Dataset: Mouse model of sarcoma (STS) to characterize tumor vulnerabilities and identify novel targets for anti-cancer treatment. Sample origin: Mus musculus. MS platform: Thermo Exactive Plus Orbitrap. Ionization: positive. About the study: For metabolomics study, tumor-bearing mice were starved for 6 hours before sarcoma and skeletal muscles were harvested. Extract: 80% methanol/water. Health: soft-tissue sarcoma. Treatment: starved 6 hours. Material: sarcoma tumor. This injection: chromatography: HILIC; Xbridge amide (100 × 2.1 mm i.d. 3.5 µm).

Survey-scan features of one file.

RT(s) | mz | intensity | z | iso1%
558 | 334.957 | 4.3e4 | - | -
559 | 694.988 | 4.6e5 | 1 | 17
559 | 172.980 | 3.8e5 | - | -
559 | 587.959 | 2.9e5 | - | -
559 | 575.977 | 2.4e5 | 2 | 53
559 | 800.953 | 2.1e5 | - | -
559 | 525.923 | 1.4e5 | - | -
559 | 542.963 | 1.1e5 | - | -
559 | 595.945 | 1.0e5 | - | -
559 | 588.460 | 9.7e4 | - | -
559 | 516.969 | 9.5e4 | - | -
559 | 583.965 | 8.9e4 | - | -
559 | 384.977 | 8.4e4 | - | -
559 | 104.980 | 8.3e4 | - | -
559 | 135.003 | 7.4e4 | - | -
559 | 104.985 | 7.4e4 | - | -
559 | 627.893 | 4.0e4 | - | -
560 | 472.998 | 5.0e5 | - | -
560 | 808.940 | 4.9e5 | 1 | 17
560 | 390.994 | 4.4e5 | - | -
560 | 246.933 | 4.4e5 | - | -
560 | 567.991 | 4.3e5 | - | -
560 | 866.982 | 4.3e5 | 1 | 18
560 | 500.993 | 4.2e5 | 1 | 13
560 | 556.997 | 4.1e5 | - | -
560 | 509.949 | 4.1e5 | - | -
560 | 485.988 | 4.0e5 | - | -
560 | 550.951 | 3.8e5 | - | -
560 | 628.959 | 3.7e5 | 1 | 19
560 | 458.946 | 3.6e5 | - | -
560 | 474.993 | 3.3e5 | - | -
560 | 534.976 | 3.1e5 | 2 | 33
560 | 505.955 | 3.1e5 | - | -
560 | 517.936 | 3.1e5 | - | -
560 | 128.948 | 3.0e5 | - | -
560 | 516.989 | 2.8e5 | - | -
560 | 776.991 | 2.7e5 | - | -
560 | 278.945 | 2.6e5 | - | -
560 | 591.952 | 2.6e5 | - | -
560 | 426.988 | 2.5e5 | - | -
560 | 586.892 | 2.4e5 | - | -
560 | 582.996 | 2.3e5 | - | -
560 | 608.992 | 2.2e5 | - | -
560 | 710.962 | 2.1e5 | - | -
560 | 632.953 | 2.1e5 | - | -
560 | 661.974 | 2.1e5 | - | -
560 | 540.949 | 2.0e5 | - | -
560 | 649.993 | 2.0e5 | - | -
560 | 558.937 | 2.0e5 | - | -
560 | 721.003 | 2.0e5 | - | -
560 | 518.965 | 1.9e5 | - | -
560 | 498.954 | 1.9e5 | - | -
560 | 146.019 | 1.8e5 | - | -
560 | 616.979 | 1.7e5 | - | -
560 | 524.954 | 1.7e5 | - | -
560 | 743.977 | 1.7e5 | - | -
560 | 657.980 | 1.7e5 | - | -
560 | 508.991 | 1.7e5 | - | -
560 | 493.974 | 1.7e5 | - | -
560 | 858.994 | 1.6e5 | - | -
560 | 664.999 | 1.5e5 | - | -
560 | 498.470 | 1.4e5 | - | -
560 | 529.916 | 1.4e5 | - | -
560 | 533.911 | 1.4e5 | - | -
560 | 882.955 | 1.4e5 | - | -
560 | 444.986 | 1.4e5 | - | -
560 | 684.926 | 1.3e5 | - | -
560 | 594.936 | 1.3e5 | - | -
560 | 890.943 | 1.3e5 | - | -
560 | 640.941 | 1.3e5 | - | -
560 | 493.014 | 1.3e5 | - | -
560 | 128.947 | 1.2e5 | - | -
560 | 722.943 | 1.2e5 | - | -
560 | 697.916 | 1.2e5 | - | -
560 | 704.954 | 1.2e5 | - | -
560 | 611.919 | 1.1e5 | - | -
560 | 606.957 | 1.1e5 | - | -
560 | 681.941 | 1.1e5 | - | -
560 | 469.449 | 1.1e5 | - | -
560 | 284.960 | 1.1e5 | - | -
560 | 568.492 | 1.1e5 | - | -
560 | 792.964 | 1.0e5 | - | -
560 | 662.959 | 9.9e4 | - | -
560 | 747.002 | 9.7e4 | - | -
560 | 744.963 | 9.3e4 | - | -
560 | 484.921 | 9.0e4 | - | -
560 | 572.968 | 8.9e4 | - | -
560 | 547.459 | 8.7e4 | - | -
560 | 390.912 | 8.7e4 | - | -
560 | 590.994 | 8.6e4 | - | -
560 | 664.901 | 8.3e4 | - | -
560 | 767.938 | 8.1e4 | - | -
560 | 874.968 | 7.9e4 | - | -
560 | 698.981 | 6.6e4 | - | -
560 | 592.454 | 6.6e4 | - | -
560 | 246.170 | 6.5e4 | - | -
560 | 87.749 | 6.5e4 | - | -
560 | 624.929 | 6.5e4 | - | -
560 | 770.961 | 6.5e4 | - | -
560 | 763.945 | 6.5e4 | - | -
